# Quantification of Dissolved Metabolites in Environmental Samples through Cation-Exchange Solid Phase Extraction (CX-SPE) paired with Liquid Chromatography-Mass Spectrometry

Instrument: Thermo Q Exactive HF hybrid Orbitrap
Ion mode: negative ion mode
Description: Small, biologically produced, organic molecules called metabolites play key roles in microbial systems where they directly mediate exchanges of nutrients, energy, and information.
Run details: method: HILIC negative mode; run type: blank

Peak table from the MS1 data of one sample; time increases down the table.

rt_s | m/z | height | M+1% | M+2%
1050 | 123.901 | 1.3e5 | - | -
1052 | 61.017 | 1.2e5 | - | -
1055 | 114.935 | 9.3e4 | - | -
1055 | 61.003 | 5.6e4 | - | -
1056 | 61.115 | 1.4e5 | - | -
1056 | 158.072 | 7.4e4 | - | -
1056 | 197.083 | 4.5e4 | - | -
1056 | 170.046 | 4.3e4 | - | -
1056 | 223.073 | 4.0e4 | - | -
1057 | 224.094 | 4.2e4 | - | -
1058 | 61.027 | 7.2e4 | - | -
1058 | 82.960 | 4.3e4 | - | -
1061 | 153.066 | 3.6e4 | - | -
1063 | 436.835 | 3.8e4 | - | -
1063 | 61.115 | 9.9e4 | - | -
1063 | 61.027 | 6.4e4 | - | -
1063 | 212.134 | 5.8e4 | - | -
1063 | 240.089 | 4.5e4 | - | -
1063 | 234.100 | 3.6e4 | - | -
1063 | 269.116 | 3.6e4 | - | -
1064 | 228.050 | 4.2e4 | - | -
1066 | 82.960 | 3.8e4 | - | -
1067 | 61.017 | 1.6e5 | - | -
1067 | 101.060 | 1.5e5 | - | -
1067 | 141.000 | 1.4e5 | - | -
1067 | 227.098 | 5.1e4 | - | -
1070 | 61.017 | 1.1e5 | - | -
1070 | 61.115 | 1.1e5 | - | -
1071 | 61.036 | 6.9e4 | - | -
1071 | 110.939 | 6.8e4 | - | -
1072 | 212.131 | 6.5e4 | - | -
1074 | 227.057 | 6.8e4 | - | -
1075 | 61.115 | 1.0e5 | - | -
1076 | 212.017 | 6.5e4 | - | -
1076 | 339.201 | 3.6e4 | - | -
1077 | 108.032 | 4.6e4 | - | -
1077 | 136.014 | 4.0e4 | - | -
1078 | 114.935 | 7.2e4 | - | -
1082 | 114.935 | 7.3e4 | - | -
1082 | 282.911 | 4.0e4 | - | -
1083 | 116.927 | 2.8e5 | - | -
1084 | 96.976 | 3.1e5 | - | -
1084 | 135.030 | 8.7e4 | - | -
1084 | 203.093 | 8.3e4 | - | -
1084 | 117.020 | 7.3e4 | - | -
1084 | 267.100 | 5.6e4 | - | -
1084 | 148.062 | 5.5e4 | - | -
1084 | 135.038 | 4.5e4 | - | -
1084 | 230.068 | 4.4e4 | - | -
1084 | 192.089 | 4.1e4 | - | -
1084 | 180.041 | 3.9e4 | - | -
1084 | 149.083 | 3.6e4 | - | -
1085 | 360.889 | 5.2e4 | - | -
1085 | 223.073 | 4.1e4 | - | -
1085 | 118.008 | 3.6e4 | - | -
1086 | 234.100 | 4.0e4 | - | -
1091 | 61.115 | 1.2e5 | - | -
1092 | 61.027 | 6.0e4 | - | -
1093 | 158.016 | 4.4e4 | - | -
1094 | 212.133 | 6.8e4 | - | -
1095 | 61.007 | 4.1e4 | - | -
1095 | 170.027 | 4.1e4 | - | -
1096 | 113.023 | 3.7e4 | - | -
1097 | 69.008 | 2.3e5 | - | -
1097 | 76.003 | 2.0e5 | - | -
1097 | 76.987 | 1.3e5 | - | -
1097 | 227.093 | 7.7e4 | - | -
1097 | 123.067 | 4.3e4 | - | -
1097 | 146.046 | 3.6e4 | - | -
1098 | 113.035 | 1.4e5 | - | -
1098 | 94.004 | 1.4e5 | - | -
1098 | 237.089 | 6.6e4 | - | -
1099 | 183.067 | 1.5e5 | - | -
1099 | 135.030 | 1.5e5 | - | -
1099 | 97.003 | 7.4e4 | - | -
1099 | 212.018 | 6.3e4 | - | -
1099 | 252.101 | 5.2e4 | - | -
1099 | 112.003 | 5.1e4 | - | -
1099 | 160.070 | 4.8e4 | - | -
1099 | 176.065 | 4.8e4 | - | -
1099 | 164.057 | 4.6e4 | - | -
1099 | 189.041 | 4.5e4 | - | -
1099 | 190.081 | 4.1e4 | - | -
1099 | 107.060 | 4.1e4 | - | -
1099 | 152.082 | 4.1e4 | - | -
1099 | 96.019 | 4.0e4 | - | -
1099 | 93.028 | 4.0e4 | - | -
1099 | 282.111 | 3.9e4 | - | -
1099 | 96.032 | 3.9e4 | - | -
1099 | 178.933 | 3.8e4 | - | -
1099 | 192.089 | 3.7e4 | - | -
1099 | 126.066 | 3.7e4 | - | -
1099 | 187.098 | 3.7e4 | - | -
1099 | 92.013 | 3.7e4 | - | -
1101 | 157.011 | 6.7e4 | - | -
1101 | 151.070 | 4.5e4 | - | -
1102 | 114.935 | 6.8e4 | - | -
1102 | 212.131 | 5.9e4 | - | -
1102 | 61.017 | 4.0e4 | - | -
1103 | 114.019 | 1.4e5 | - | -
